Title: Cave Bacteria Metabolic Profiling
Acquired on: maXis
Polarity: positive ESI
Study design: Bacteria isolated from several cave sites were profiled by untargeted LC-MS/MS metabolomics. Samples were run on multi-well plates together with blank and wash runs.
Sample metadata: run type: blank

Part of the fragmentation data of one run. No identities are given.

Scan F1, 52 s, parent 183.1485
ion 60.981: 45, ion 73.876: 49, ion 93.012: 69, ion 96.968: 56, ion 97.969: 1000, ion 98.963: 104, ion 100.931: 320, ion 102.931: 68, ion 105.035: 129, ion 113.963: 252, ion 115.054: 55, ion 115.982: 101, ion 116.972: 149, ion 118.944: 184, ion 125.960: 43, ion 126.090: 67, ion 126.967: 260, ion 127.977: 59, ion 128.938: 159, ion 132.904: 82, ion 132.973: 49, ion 135.097: 48, ion 136.951: 133, ion 139.965: 43, ion 141.956: 333, ion 154.161: 82, ion 159.966: 55, ion 161.905: 56, ion 167.057: 53, ion 168.066: 40, ion 169.062: 45, ion 170.897: 53, ion 176.978: 49, ion 177.985: 53

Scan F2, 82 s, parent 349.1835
ion 105.072: 53, ion 117.061: 55, ion 123.098: 56, ion 130.086: 83, ion 136.039: 58, ion 141.112: 58, ion 145.064: 56, ion 148.089: 58, ion 156.075: 68, ion 160.006: 69, ion 172.867: 60, ion 174.095: 61, ion 183.083: 57, ion 186.138: 56, ion 187.020: 59, ion 193.132: 78, ion 195.020: 54, ion 200.024: 64, ion 206.028: 56, ion 208.891: 61, ion 229.030: 72, ion 232.069: 60, ion 235.075: 60, ion 235.120: 55, ion 239.060: 54, ion 251.082: 55, ion 251.115: 66, ion 253.907: 58, ion 267.077: 74, ion 277.149: 55, ion 285.089: 123, ion 328.084: 58, ion 331.061: 55, ion 331.098: 72, ion 333.160: 56, ion 349.183: 1000

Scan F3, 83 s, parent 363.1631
ion 70.933: 128, ion 103.050: 124, ion 110.072: 287, ion 112.091: 181, ion 113.090: 130, ion 115.082: 126, ion 116.067: 142, ion 124.080: 154, ion 129.105: 156, ion 134.057: 128, ion 137.975: 138, ion 139.082: 124, ion 153.146: 152, ion 169.085: 150, ion 171.110: 132, ion 174.071: 124, ion 176.086: 124, ion 201.096: 140, ion 204.124: 136, ion 240.146: 126, ion 242.134: 154, ion 246.185: 148, ion 246.937: 142, ion 248.031: 148, ion 250.797: 128, ion 265.069: 124, ion 271.103: 130, ion 281.158: 156, ion 289.118: 144, ion 299.131: 130, ion 301.141: 161, ion 305.158: 455, ion 317.104: 179, ion 347.171: 183, ion 358.216: 132, ion 363.162: 1000

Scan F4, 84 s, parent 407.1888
ion 93.043: 60, ion 110.070: 112, ion 116.073: 57, ion 119.050: 58, ion 120.085: 55, ion 121.065: 97, ion 125.073: 55, ion 129.105: 65, ion 140.023: 68, ion 146.995: 57, ion 156.078: 86, ion 159.114: 57, ion 163.940: 56, ion 172.097: 83, ion 175.122: 135, ion 195.076: 58, ion 217.034: 62, ion 222.040: 59, ion 231.741: 70, ion 233.141: 59, ion 237.042: 56, ion 241.081: 59, ion 254.960: 66, ion 258.177: 65, ion 282.112: 58, ion 299.355: 64, ion 317.822: 57, ion 335.110: 61, ion 345.214: 64, ion 349.184: 340, ion 350.183: 143, ion 376.229: 64, ion 384.108: 69, ion 384.144: 61, ion 391.191: 123, ion 407.189: 1000

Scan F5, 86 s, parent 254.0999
ion 104.027: 92, ion 110.073: 330, ion 115.112: 92, ion 116.973: 92, ion 132.962: 120, ion 133.100: 92, ion 138.031: 95, ion 138.981: 86, ion 139.053: 97, ion 152.078: 114, ion 157.978: 95, ion 158.919: 88, ion 159.047: 108, ion 159.993: 119, ion 160.986: 91, ion 161.064: 106, ion 168.128: 95, ion 170.084: 91, ion 172.097: 1000, ion 174.901: 102, ion 179.143: 94, ion 187.023: 91, ion 192.086: 105, ion 196.080: 106, ion 197.114: 94, ion 205.013: 175, ion 207.115: 110, ion 208.145: 88, ion 209.106: 113, ion 211.121: 91, ion 224.167: 103, ion 225.066: 97, ion 229.086: 100, ion 246.113: 88, ion 249.041: 111, ion 252.166: 97

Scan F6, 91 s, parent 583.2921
ion 101.116: 50, ion 110.070: 70, ion 121.071: 47, ion 130.051: 81, ion 143.116: 48, ion 156.079: 48, ion 156.102: 46, ion 172.099: 89, ion 184.109: 57, ion 226.150: 47, ion 228.166: 88, ion 241.099: 57, ion 244.137: 69, ion 253.075: 51, ion 305.154: 46, ion 308.957: 47, ion 323.138: 47, ion 329.105: 51, ion 360.126: 57, ion 366.198: 52, ion 398.404: 52, ion 411.157: 50, ion 413.429: 65, ion 420.280: 51, ion 423.800: 50, ion 453.132: 59, ion 458.965: 48, ion 484.404: 51, ion 490.271: 59, ion 525.284: 115, ion 528.319: 51, ion 543.740: 47, ion 564.227: 49, ion 567.309: 61, ion 581.238: 48, ion 583.294: 1000

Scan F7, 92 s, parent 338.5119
ion 96.097: 142, ion 110.072: 1000, ion 111.071: 311, ion 120.079: 374, ion 121.043: 150, ion 121.086: 210, ion 129.104: 191, ion 130.087: 140, ion 136.079: 214, ion 142.089: 158, ion 147.112: 463, ion 152.039: 156, ion 155.094: 278, ion 158.120: 165, ion 176.076: 163, ion 181.133: 179, ion 193.104: 160, ion 200.052: 144, ion 213.084: 165, ion 217.134: 163, ion 218.143: 177, ion 226.153: 167, ion 227.011: 235, ion 242.088: 160, ion 244.166: 525, ion 245.130: 163, ion 251.120: 177, ion 253.062: 350, ion 254.171: 142, ion 266.159: 173, ion 271.075: 362, ion 274.152: 161, ion 285.108: 187, ion 290.161: 146, ion 300.684: 167, ion 304.200: 165

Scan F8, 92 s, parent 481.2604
ion 51.932: 78, ion 99.054: 77, ion 102.054: 79, ion 108.078: 77, ion 115.085: 73, ion 129.102: 203, ion 139.091: 111, ion 142.125: 85, ion 145.042: 77, ion 159.092: 113, ion 159.112: 83, ion 165.166: 77, ion 172.096: 109, ion 173.052: 92, ion 183.115: 77, ion 191.117: 133, ion 192.031: 74, ion 211.137: 89, ion 214.126: 73, ion 230.892: 95, ion 243.150: 97, ion 254.094: 146, ion 259.082: 89, ion 281.071: 78, ion 287.056: 78, ion 294.176: 117, ion 306.172: 76, ion 316.141: 78, ion 322.136: 90, ion 354.186: 77, ion 355.726: 79, ion 370.709: 76, ion 421.700: 77, ion 443.704: 78, ion 445.024: 74, ion 481.262: 1000

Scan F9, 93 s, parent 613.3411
ion 155.092: 151, ion 162.097: 147, ion 170.110: 153, ion 180.129: 151, ion 201.133: 178, ion 230.176: 142, ion 235.091: 180, ion 269.096: 158, ion 269.189: 167, ion 291.147: 156, ion 328.927: 147, ion 334.030: 151, ion 350.709: 144, ion 362.136: 151, ion 374.084: 151, ion 382.093: 144, ion 390.229: 164, ion 404.494: 144, ion 415.696: 196, ion 428.692: 147, ion 432.888: 144, ion 434.946: 160, ion 464.694: 147, ion 468.055: 153, ion 474.675: 196, ion 488.218: 153, ion 492.161: 147, ion 521.270: 147, ion 540.505: 144, ion 541.240: 162, ion 549.750: 164, ion 555.447: 147, ion 560.240: 191, ion 565.990: 167, ion 611.324: 425, ion 613.342: 1000

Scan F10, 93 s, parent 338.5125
ion 94.991: 103, ion 101.082: 116, ion 110.071: 1000, ion 116.067: 118, ion 120.081: 155, ion 123.056: 116, ion 129.102: 354, ion 136.074: 120, ion 147.111: 209, ion 166.084: 107, ion 167.121: 134, ion 179.116: 110, ion 182.001: 111, ion 182.109: 182, ion 207.005: 101, ion 207.092: 107, ion 208.050: 106, ion 208.999: 188, ion 209.084: 119, ion 221.149: 103, ion 223.108: 119, ion 227.006: 128, ion 227.080: 107, ion 231.123: 108, ion 244.164: 612, ion 248.147: 157, ion 251.044: 110, ion 253.062: 185, ion 266.167: 116, ion 271.078: 115, ion 276.917: 106, ion 280.964: 111, ion 292.181: 107, ion 313.188: 140, ion 314.180: 110, ion 315.061: 131

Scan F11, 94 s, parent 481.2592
ion 116.072: 97, ion 120.085: 152, ion 121.957: 88, ion 129.102: 130, ion 130.098: 126, ion 136.073: 154, ion 142.815: 94, ion 165.077: 90, ion 172.095: 127, ion 180.094: 130, ion 194.080: 90, ion 202.084: 94, ion 205.102: 94, ion 207.122: 98, ion 226.242: 88, ion 230.885: 135, ion 240.085: 113, ion 253.156: 105, ion 254.126: 89, ion 258.106: 122, ion 271.152: 96, ion 289.004: 91, ion 302.078: 107, ion 314.097: 91, ion 328.117: 88, ion 355.651: 107, ion 363.400: 96, ion 368.446: 103, ion 368.710: 106, ion 383.711: 101, ion 395.216: 88, ion 402.485: 99, ion 426.238: 98, ion 458.727: 94, ion 479.262: 111, ion 481.260: 1000

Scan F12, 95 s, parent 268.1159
ion 54.064: 105, ion 96.048: 132, ion 101.060: 540, ion 102.064: 112, ion 116.067: 105, ion 117.059: 98, ion 120.083: 120, ion 126.088: 211, ion 129.098: 105, ion 145.079: 112, ion 146.057: 124, ion 153.065: 101, ion 155.029: 101, ion 162.105: 113, ion 163.106: 117, ion 165.100: 98, ion 172.100: 754, ion 173.102: 98, ion 178.033: 96, ion 179.095: 101, ion 180.981: 99, ion 184.069: 105, ion 186.113: 1000, ion 187.112: 96, ion 195.148: 118, ion 199.114: 105, ion 208.048: 99, ion 220.137: 101, ion 223.013: 103, ion 224.068: 115, ion 228.076: 115, ion 230.077: 113, ion 231.149: 101, ion 240.181: 115, ion 245.132: 129, ion 253.162: 106

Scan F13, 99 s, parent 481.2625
ion 110.070: 131, ion 129.103: 157, ion 141.120: 75, ion 148.080: 76, ion 153.070: 85, ion 164.116: 72, ion 168.063: 92, ion 172.096: 85, ion 179.037: 78, ion 184.124: 80, ion 209.142: 76, ion 225.183: 72, ion 229.065: 73, ion 229.170: 109, ion 230.891: 91, ion 233.081: 72, ion 244.078: 72, ion 252.136: 92, ion 253.131: 83, ion 266.129: 100, ion 282.186: 76, ion 292.201: 75, ion 301.889: 72, ion 307.036: 79, ion 323.166: 72, ion 324.122: 78, ion 334.155: 108, ion 344.030: 72, ion 422.219: 85, ion 432.997: 80, ion 435.221: 95, ion 462.260: 75, ion 466.247: 83, ion 473.491: 75, ion 479.253: 100, ion 481.262: 1000

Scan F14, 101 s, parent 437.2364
ion 95.061: 257, ion 110.071: 230, ion 111.072: 188, ion 119.056: 141, ion 124.945: 131, ion 124.991: 131, ion 129.106: 180, ion 134.156: 139, ion 136.845: 151, ion 144.122: 150, ion 148.055: 135, ion 150.104: 127, ion 156.908: 127, ion 165.094: 137, ion 178.999: 240, ion 181.114: 129, ion 183.151: 176, ion 200.142: 141, ion 201.062: 131, ion 203.982: 133, ion 211.105: 150, ion 216.027: 137, ion 224.038: 129, ion 229.161: 127, ion 238.115: 129, ion 246.054: 127, ion 247.015: 131, ion 250.140: 139, ion 257.125: 129, ion 323.063: 131, ion 336.199: 131, ion 378.211: 192, ion 380.261: 141, ion 384.163: 133, ion 393.139: 133, ion 437.234: 1000

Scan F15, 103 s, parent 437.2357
ion 46.917: 98, ion 104.056: 107, ion 108.062: 99, ion 110.074: 176, ion 120.056: 104, ion 120.089: 99, ion 136.042: 107, ion 136.075: 158, ion 172.093: 105, ion 179.011: 104, ion 190.045: 99, ion 209.012: 108, ion 212.146: 164, ion 215.145: 96, ion 217.123: 99, ion 226.183: 99, ion 231.067: 104, ion 238.125: 96, ion 238.953: 99, ion 247.106: 119, ion 273.962: 104, ion 277.941: 108, ion 303.171: 99, ion 312.890: 111, ion 338.181: 206, ion 353.795: 101, ion 359.150: 119, ion 359.700: 105, ion 359.915: 102, ion 380.928: 111, ion 381.332: 176, ion 385.750: 110, ion 391.259: 98, ion 394.924: 113, ion 431.793: 116, ion 437.233: 1000

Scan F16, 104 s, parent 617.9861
ion 110.073: 401, ion 120.085: 368, ion 136.933: 363, ion 147.089: 396, ion 199.106: 445, ion 209.147: 374, ion 226.006: 396, ion 244.131: 896, ion 254.094: 396, ion 258.147: 423, ion 266.125: 494, ion 278.148: 1000, ion 279.149: 566, ion 286.139: 412, ion 317.021: 363, ion 325.149: 401, ion 329.663: 357, ion 341.179: 939, ion 356.225: 379, ion 363.178: 593, ion 368.759: 374, ion 377.221: 544, ion 395.296: 478, ion 405.754: 374, ion 408.052: 385, ion 420.214: 417, ion 431.215: 385, ion 458.161: 368, ion 471.243: 363, ion 475.986: 445, ion 477.987: 577, ion 540.006: 450, ion 557.327: 434, ion 567.796: 511, ion 570.853: 385, ion 607.808: 363

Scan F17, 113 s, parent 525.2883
ion 110.071: 129, ion 116.067: 85, ion 162.016: 115, ion 166.087: 92, ion 172.096: 96, ion 173.985: 89, ion 198.094: 101, ion 202.124: 86, ion 216.057: 90, ion 217.089: 100, ion 222.032: 90, ion 224.101: 89, ion 231.139: 85, ion 237.122: 101, ion 242.098: 96, ion 245.085: 90, ion 248.176: 100, ion 251.134: 90, ion 255.110: 100, ion 261.097: 121, ion 280.052: 112, ion 296.261: 87, ion 298.888: 86, ion 303.195: 93, ion 326.025: 90, ion 338.159: 86, ion 343.167: 97, ion 344.993: 97, ion 366.697: 111, ion 379.123: 100, ion 433.327: 97, ion 445.482: 98, ion 450.294: 90, ion 477.143: 103, ion 477.969: 94, ion 525.291: 1000

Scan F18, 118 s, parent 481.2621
ion 130.088: 93, ion 154.041: 72, ion 159.102: 68, ion 162.997: 76, ion 172.097: 122, ion 213.070: 68, ion 214.159: 68, ion 215.132: 63, ion 218.072: 84, ion 225.091: 81, ion 225.156: 66, ion 227.117: 123, ion 229.023: 67, ion 229.049: 65, ion 234.135: 67, ion 246.048: 82, ion 249.098: 68, ion 251.182: 67, ion 261.143: 63, ion 267.128: 68, ion 268.147: 68, ion 269.115: 122, ion 269.154: 81, ion 302.698: 66, ion 304.111: 73, ion 306.988: 76, ion 334.973: 63, ion 342.940: 63, ion 352.152: 73, ion 381.002: 80, ion 410.820: 66, ion 413.827: 65, ion 417.219: 82, ion 419.265: 70, ion 479.235: 74, ion 481.262: 1000

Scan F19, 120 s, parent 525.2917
ion 82.968: 86, ion 110.074: 116, ion 112.083: 80, ion 129.064: 119, ion 129.102: 105, ion 130.047: 80, ion 172.096: 199, ion 185.031: 86, ion 214.078: 105, ion 225.126: 90, ion 226.960: 93, ion 251.148: 136, ion 252.126: 81, ion 253.174: 105, ion 254.097: 90, ion 265.096: 105, ion 266.133: 91, ion 282.952: 107, ion 286.103: 86, ion 305.047: 87, ion 307.946: 105, ion 312.206: 93, ion 313.134: 80, ion 317.224: 83, ion 339.199: 95, ion 340.086: 111, ion 359.272: 118, ion 363.817: 108, ion 375.093: 87, ion 399.005: 95, ion 422.980: 87, ion 431.039: 84, ion 457.128: 83, ion 464.987: 101, ion 465.150: 95, ion 525.289: 1000

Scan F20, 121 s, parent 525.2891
ion 93.045: 90, ion 112.081: 80, ion 120.081: 99, ion 133.017: 92, ion 141.023: 94, ion 172.099: 180, ion 174.907: 80, ion 201.080: 86, ion 201.128: 80, ion 212.053: 83, ion 213.081: 82, ion 214.919: 92, ion 215.148: 97, ion 231.092: 110, ion 235.119: 92, ion 245.077: 132, ion 251.126: 87, ion 252.135: 138, ion 253.032: 97, ion 259.018: 82, ion 280.067: 89, ion 295.107: 120, ion 296.129: 89, ion 312.094: 90, ion 318.064: 100, ion 365.235: 92, ion 383.140: 89, ion 387.816: 83, ion 401.100: 83, ion 407.158: 101, ion 416.225: 85, ion 460.148: 85, ion 466.244: 123, ion 482.728: 85, ion 510.338: 87, ion 525.292: 1000

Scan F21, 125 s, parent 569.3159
ion 102.056: 100, ion 114.053: 132, ion 120.986: 111, ion 129.099: 111, ion 130.085: 95, ion 136.074: 106, ion 140.987: 96, ion 144.063: 111, ion 172.097: 100, ion 173.134: 109, ion 179.077: 96, ion 203.012: 122, ion 203.109: 132, ion 204.937: 113, ion 208.122: 122, ion 223.153: 134, ion 242.157: 96, ion 250.065: 108, ion 259.129: 113, ion 263.161: 121, ion 267.116: 113, ion 298.136: 111, ion 307.960: 96, ion 323.221: 113, ion 324.287: 98, ion 352.078: 111, ion 359.023: 108, ion 371.200: 100, ion 375.247: 111, ion 403.181: 111, ion 477.266: 115, ion 507.369: 115, ion 512.225: 111, ion 549.733: 139, ion 567.334: 186, ion 569.315: 1000

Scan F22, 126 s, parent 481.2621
ion 75.889: 63, ion 110.074: 58, ion 135.123: 74, ion 157.170: 60, ion 158.111: 70, ion 162.029: 65, ion 172.096: 127, ion 177.005: 56, ion 189.993: 65, ion 210.965: 59, ion 222.124: 72, ion 223.046: 60, ion 233.153: 57, ion 240.918: 53, ion 242.042: 70, ion 254.100: 81, ion 255.155: 66, ion 262.816: 59, ion 263.125: 54, ion 265.176: 79, ion 268.118: 75, ion 277.133: 60, ion 283.192: 59, ion 288.171: 54, ion 291.193: 54, ion 302.143: 62, ion 311.065: 71, ion 312.065: 59, ion 321.152: 62, ion 347.223: 57, ion 356.009: 53, ion 376.203: 53, ion 381.059: 63, ion 409.178: 66, ion 419.968: 53, ion 481.262: 1000

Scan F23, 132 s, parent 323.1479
ion 65.951: 47, ion 117.960: 49, ion 121.107: 55, ion 123.872: 47, ion 129.002: 59, ion 136.079: 51, ion 138.123: 67, ion 142.946: 63, ion 148.908: 47, ion 153.070: 54, ion 154.024: 47, ion 158.982: 55, ion 165.065: 47, ion 179.176: 47, ion 186.098: 54, ion 192.084: 66, ion 193.088: 50, ion 196.016: 60, ion 210.100: 55, ion 220.166: 48, ion 224.053: 52, ion 230.950: 55, ion 235.055: 48, ion 245.999: 66, ion 249.104: 68, ion 251.127: 182, ion 254.860: 48, ion 257.128: 61, ion 260.123: 54, ion 263.068: 47, ion 277.134: 52, ion 286.019: 55, ion 288.168: 63, ion 289.100: 47, ion 301.213: 49, ion 323.148: 1000

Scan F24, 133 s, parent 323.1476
ion 113.059: 172, ion 126.063: 86, ion 130.081: 88, ion 135.001: 77, ion 137.129: 80, ion 158.088: 94, ion 160.842: 84, ion 163.078: 78, ion 163.150: 88, ion 166.011: 86, ion 173.029: 84, ion 187.062: 120, ion 191.883: 97, ion 205.057: 86, ion 206.083: 78, ion 209.104: 80, ion 212.105: 92, ion 219.148: 80, ion 230.992: 118, ion 237.990: 77, ion 238.198: 109, ion 251.128: 541, ion 252.130: 158, ion 254.127: 81, ion 260.012: 86, ion 263.858: 80, ion 281.092: 92, ion 281.159: 86, ion 285.149: 81, ion 287.160: 81, ion 289.817: 83, ion 290.779: 92, ion 303.058: 78, ion 308.030: 149, ion 317.769: 78, ion 323.146: 1000

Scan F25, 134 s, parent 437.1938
ion 90.891: 125, ion 137.055: 131, ion 148.080: 105, ion 156.993: 85, ion 158.083: 87, ion 176.804: 121, ion 185.066: 97, ion 197.126: 94, ion 205.134: 96, ion 207.137: 110, ion 211.035: 90, ion 212.093: 105, ion 215.001: 102, ion 218.051: 85, ion 218.101: 85, ion 227.015: 88, ion 237.156: 85, ion 240.083: 93, ion 245.139: 97, ion 255.094: 139, ion 265.047: 93, ion 277.865: 83, ion 295.192: 91, ion 303.108: 141, ion 310.120: 83, ion 320.063: 102, ion 331.229: 83, ion 336.127: 90, ion 349.189: 138, ion 349.925: 91, ion 355.191: 93, ion 357.202: 90, ion 391.248: 87, ion 400.193: 83, ion 435.222: 83, ion 437.194: 1000

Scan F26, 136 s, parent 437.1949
ion 110.955: 253, ion 138.045: 169, ion 147.082: 205, ion 148.024: 205, ion 151.143: 175, ion 177.040: 182, ion 177.058: 191, ion 182.995: 185, ion 195.023: 188, ion 203.058: 266, ion 207.114: 175, ion 212.089: 1000, ion 213.140: 237, ion 214.057: 240, ion 219.056: 217, ion 226.940: 185, ion 233.114: 185, ion 234.933: 172, ion 240.083: 224, ion 242.048: 217, ion 248.123: 191, ion 249.111: 286, ion 257.194: 191, ion 259.151: 165, ion 268.150: 237, ion 284.086: 175, ion 284.283: 185, ion 327.153: 169, ion 341.127: 191, ion 351.212: 179, ion 372.288: 188, ion 390.014: 188, ion 391.212: 175, ion 396.218: 195, ion 435.320: 195, ion 437.193: 643

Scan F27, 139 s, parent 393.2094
ion 120.079: 92, ion 121.072: 105, ion 132.987: 84, ion 143.070: 89, ion 143.977: 87, ion 154.080: 89, ion 169.088: 115, ion 172.092: 84, ion 182.874: 89, ion 203.041: 115, ion 205.165: 98, ion 210.077: 124, ion 227.027: 87, ion 229.153: 122, ion 233.151: 129, ion 236.055: 94, ion 269.023: 115, ion 275.158: 106, ion 277.193: 87, ion 297.258: 86, ion 301.188: 98, ion 305.144: 112, ion 314.130: 92, ion 315.206: 94, ion 317.086: 99, ion 327.155: 99, ion 329.188: 84, ion 332.112: 113, ion 337.227: 108, ion 343.868: 98, ion 344.986: 87, ion 353.130: 120, ion 353.171: 110, ion 357.195: 115, ion 391.170: 96, ion 393.209: 1000

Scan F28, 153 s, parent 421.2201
ion 127.987: 97, ion 136.065: 94, ion 153.087: 123, ion 154.943: 82, ion 156.976: 106, ion 163.068: 113, ion 186.109: 91, ion 195.123: 85, ion 199.111: 96, ion 199.156: 115, ion 221.035: 87, ion 235.091: 85, ion 240.085: 97, ion 261.117: 99, ion 261.179: 85, ion 267.111: 89, ion 271.117: 84, ion 277.176: 116, ion 280.232: 108, ion 282.142: 85, ion 294.151: 96, ion 306.187: 96, ion 315.234: 94, ion 332.217: 99, ion 349.195: 138, ion 364.179: 123, ion 372.817: 99, ion 373.263: 101, ion 375.221: 101, ion 378.299: 84, ion 383.206: 91, ion 387.248: 85, ion 400.932: 103, ion 416.143: 84, ion 419.237: 106, ion 421.221: 1000

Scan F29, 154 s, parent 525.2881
ion 61.082: 73, ion 94.075: 87, ion 172.102: 83, ion 183.097: 92, ion 184.884: 74, ion 188.126: 85, ion 193.876: 110, ion 201.167: 93, ion 213.043: 80, ion 221.061: 76, ion 223.141: 99, ion 230.128: 74, ion 238.889: 72, ion 241.226: 70, ion 249.111: 74, ion 252.718: 77, ion 256.105: 74, ion 279.242: 81, ion 301.727: 74, ion 307.193: 81, ion 308.169: 74, ion 313.183: 73, ion 325.215: 80, ion 329.214: 135, ion 335.120: 78, ion 359.128: 72, ion 360.225: 81, ion 385.240: 87, ion 430.382: 81, ion 467.110: 80, ion 506.035: 78, ion 508.206: 73, ion 523.268: 104, ion 523.329: 72, ion 523.595: 77, ion 525.287: 1000

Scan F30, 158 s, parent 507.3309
ion 111.041: 123, ion 119.083: 67, ion 139.049: 85, ion 140.073: 68, ion 142.064: 84, ion 156.076: 67, ion 172.092: 64, ion 184.888: 116, ion 186.997: 84, ion 199.089: 67, ion 200.100: 78, ion 204.127: 67, ion 205.034: 74, ion 228.101: 67, ion 240.095: 66, ion 268.111: 65, ion 268.167: 69, ion 277.147: 65, ion 277.173: 76, ion 277.214: 104, ion 301.137: 86, ion 301.251: 94, ion 310.095: 67, ion 313.996: 68, ion 327.049: 66, ion 332.718: 74, ion 339.159: 65, ion 346.790: 66, ion 364.259: 70, ion 371.679: 77, ion 372.181: 77, ion 383.113: 73, ion 437.245: 89, ion 451.203: 74, ion 505.419: 68, ion 507.330: 1000

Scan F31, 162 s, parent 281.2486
ion 93.076: 54, ion 109.101: 63, ion 119.066: 56, ion 121.028: 137, ion 135.079: 66, ion 135.115: 55, ion 139.066: 49, ion 139.109: 62, ion 142.082: 50, ion 144.018: 52, ion 149.023: 1000, ion 149.141: 55, ion 150.026: 219, ion 151.026: 58, ion 151.077: 65, ion 151.116: 49, ion 154.117: 70, ion 163.152: 60, ion 167.142: 55, ion 168.099: 49, ion 177.161: 53, ion 186.114: 84, ion 203.887: 106, ion 205.199: 61, ion 208.892: 88, ion 209.881: 53, ion 210.087: 54, ion 213.119: 49, ion 220.123: 60, ion 237.227: 56, ion 239.126: 68, ion 247.244: 57, ion 250.187: 59, ion 254.155: 77, ion 263.196: 51, ion 279.235: 59

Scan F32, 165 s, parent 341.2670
ion 77.984: 59, ion 97.060: 81, ion 105.072: 90, ion 107.144: 103, ion 133.065: 82, ion 133.097: 89, ion 135.114: 63, ion 145.100: 66, ion 149.132: 62, ion 153.090: 55, ion 161.057: 59, ion 163.073: 71, ion 167.129: 58, ion 168.980: 57, ion 169.098: 68, ion 171.121: 59, ion 174.142: 70, ion 187.108: 59, ion 197.016: 73, ion 201.884: 88, ion 206.160: 72, ion 209.133: 66, ion 219.180: 81, ion 237.205: 70, ion 250.184: 68, ion 267.227: 60, ion 277.173: 73, ion 283.216: 73, ion 301.092: 63, ion 305.248: 63, ion 307.287: 60, ion 321.276: 76, ion 323.296: 60, ion 339.188: 57, ion 339.272: 76, ion 341.268: 1000

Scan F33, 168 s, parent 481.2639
ion 101.061: 75, ion 123.136: 69, ion 137.132: 78, ion 146.062: 75, ion 170.879: 89, ion 172.097: 80, ion 173.097: 105, ion 200.928: 83, ion 227.060: 73, ion 228.227: 75, ion 231.080: 96, ion 241.128: 86, ion 242.185: 91, ion 254.105: 129, ion 257.194: 69, ion 305.238: 75, ion 309.186: 83, ion 315.188: 78, ion 319.210: 101, ion 336.266: 72, ion 343.213: 89, ion 347.275: 83, ion 350.178: 67, ion 391.217: 73, ion 401.219: 70, ion 422.367: 78, ion 430.796: 105, ion 436.288: 86, ion 437.414: 77, ion 454.011: 80, ion 469.813: 81, ion 471.784: 70, ion 478.983: 75, ion 479.261: 77, ion 479.358: 70, ion 481.263: 1000

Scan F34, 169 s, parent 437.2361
ion 97.064: 52, ion 123.119: 73, ion 135.870: 54, ion 156.951: 62, ion 167.079: 56, ion 172.096: 62, ion 184.890: 61, ion 185.892: 59, ion 186.119: 49, ion 188.104: 48, ion 193.121: 55, ion 195.096: 67, ion 200.080: 48, ion 213.110: 94, ion 214.246: 54, ion 216.045: 55, ion 217.154: 59, ion 253.028: 54, ion 254.187: 56, ion 264.116: 48, ion 264.226: 68, ion 267.184: 75, ion 270.316: 53, ion 273.186: 49, ion 281.789: 66, ion 321.137: 55, ion 326.068: 61, ion 326.355: 54, ion 345.178: 52, ion 360.055: 65, ion 380.747: 74, ion 412.187: 67, ion 417.259: 64, ion 420.669: 55, ion 435.303: 55, ion 437.235: 1000

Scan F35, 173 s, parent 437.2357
ion 120.081: 40, ion 122.854: 51, ion 133.098: 35, ion 136.014: 39, ion 141.089: 47, ion 141.150: 44, ion 147.119: 43, ion 149.020: 37, ion 156.140: 55, ion 158.081: 45, ion 163.991: 56, ion 164.067: 50, ion 171.016: 46, ion 172.097: 52, ion 177.124: 41, ion 190.909: 35, ion 191.104: 35, ion 198.108: 40, ion 205.190: 41, ion 208.774: 40, ion 214.246: 38, ion 223.881: 39, ion 245.107: 34, ion 267.165: 46, ion 305.148: 54, ion 358.225: 47, ion 373.316: 40, ion 376.233: 40, ion 389.167: 42, ion 389.299: 49, ion 399.080: 42, ion 401.239: 46, ion 404.894: 39, ion 414.146: 41, ion 434.458: 51, ion 437.236: 1000

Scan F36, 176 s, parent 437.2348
ion 105.072: 71, ion 114.089: 84, ion 135.086: 69, ion 177.056: 49, ion 183.108: 68, ion 184.888: 49, ion 194.979: 50, ion 205.037: 49, ion 211.061: 64, ion 213.105: 51, ion 216.999: 85, ion 221.150: 45, ion 245.098: 50, ion 255.158: 45, ion 269.137: 42, ion 269.222: 49, ion 270.313: 66, ion 273.029: 63, ion 273.170: 53, ion 283.262: 49, ion 289.885: 43, ion 297.152: 45, ion 299.088: 62, ion 305.242: 56, ion 314.148: 44, ion 332.264: 50, ion 376.203: 53, ion 389.265: 63, ion 400.909: 68, ion 431.757: 73, ion 434.243: 48, ion 435.217: 59, ion 435.283: 49, ion 435.337: 86, ion 435.478: 93, ion 437.236: 1000

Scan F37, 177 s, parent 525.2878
ion 120.991: 66, ion 155.022: 77, ion 174.032: 80, ion 188.912: 83, ion 190.010: 72, ion 190.901: 86, ion 200.863: 101, ion 203.013: 76, ion 221.142: 86, ion 229.776: 68, ion 232.996: 64, ion 234.041: 99, ion 240.092: 85, ion 242.027: 68, ion 245.114: 76, ion 250.122: 71, ion 250.882: 101, ion 254.108: 156, ion 273.976: 105, ion 280.170: 69, ion 293.211: 83, ion 301.149: 85, ion 319.075: 86, ion 339.134: 83, ion 339.793: 71, ion 346.787: 66, ion 357.161: 80, ion 357.285: 86, ion 361.272: 97, ion 395.261: 102, ion 454.218: 86, ion 455.736: 66, ion 459.870: 86, ion 489.503: 66, ion 522.597: 66, ion 525.291: 1000

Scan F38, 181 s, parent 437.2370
ion 95.085: 81, ion 133.102: 52, ion 139.038: 69, ion 145.069: 68, ion 182.053: 55, ion 184.887: 70, ion 193.187: 77, ion 196.027: 70, ion 259.104: 49, ion 261.072: 53, ion 264.171: 71, ion 266.256: 49, ion 267.108: 66, ion 268.119: 48, ion 269.121: 43, ion 270.084: 72, ion 270.309: 44, ion 271.202: 49, ion 285.824: 59, ion 303.120: 51, ion 303.155: 52, ion 311.999: 88, ion 316.198: 50, ion 319.906: 63, ion 323.822: 44, ion 326.183: 62, ion 331.170: 46, ion 346.194: 62, ion 355.278: 44, ion 364.809: 49, ion 383.296: 53, ion 393.284: 44, ion 408.298: 57, ion 435.263: 65, ion 435.350: 51, ion 437.236: 1000

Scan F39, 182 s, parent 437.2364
ion 113.059: 64, ion 124.113: 86, ion 149.093: 178, ion 153.159: 62, ion 165.092: 90, ion 172.102: 73, ion 180.896: 61, ion 184.890: 184, ion 186.222: 82, ion 211.153: 53, ion 212.061: 66, ion 239.076: 72, ion 251.144: 64, ion 252.112: 61, ion 252.875: 71, ion 265.183: 57, ion 277.087: 73, ion 284.810: 71, ion 293.122: 82, ion 299.156: 68, ion 309.070: 54, ion 310.350: 55, ion 317.122: 58, ion 321.109: 62, ion 322.810: 59, ion 335.923: 82, ion 346.782: 61, ion 379.185: 68, ion 393.201: 82, ion 393.228: 61, ion 405.302: 55, ion 435.241: 58, ion 435.250: 55, ion 435.266: 62, ion 435.337: 77, ion 437.236: 1000

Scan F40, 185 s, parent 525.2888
ion 126.114: 77, ion 130.087: 88, ion 151.146: 74, ion 156.140: 82, ion 158.962: 74, ion 162.903: 57, ion 163.915: 66, ion 164.921: 66, ion 172.101: 81, ion 181.225: 61, ion 184.890: 281, ion 190.904: 81, ion 196.052: 74, ion 205.174: 54, ion 207.214: 93, ion 217.221: 65, ion 244.144: 58, ion 249.110: 58, ion 252.188: 58, ion 252.876: 130, ion 254.091: 55, ion 254.859: 68, ion 278.823: 68, ion 284.820: 77, ion 320.863: 62, ion 321.184: 69, ion 335.340: 99, ion 346.797: 59, ion 354.263: 74, ion 367.799: 54, ion 463.894: 93, ion 478.817: 70, ion 522.586: 55, ion 523.269: 62, ion 523.606: 126, ion 525.287: 1000
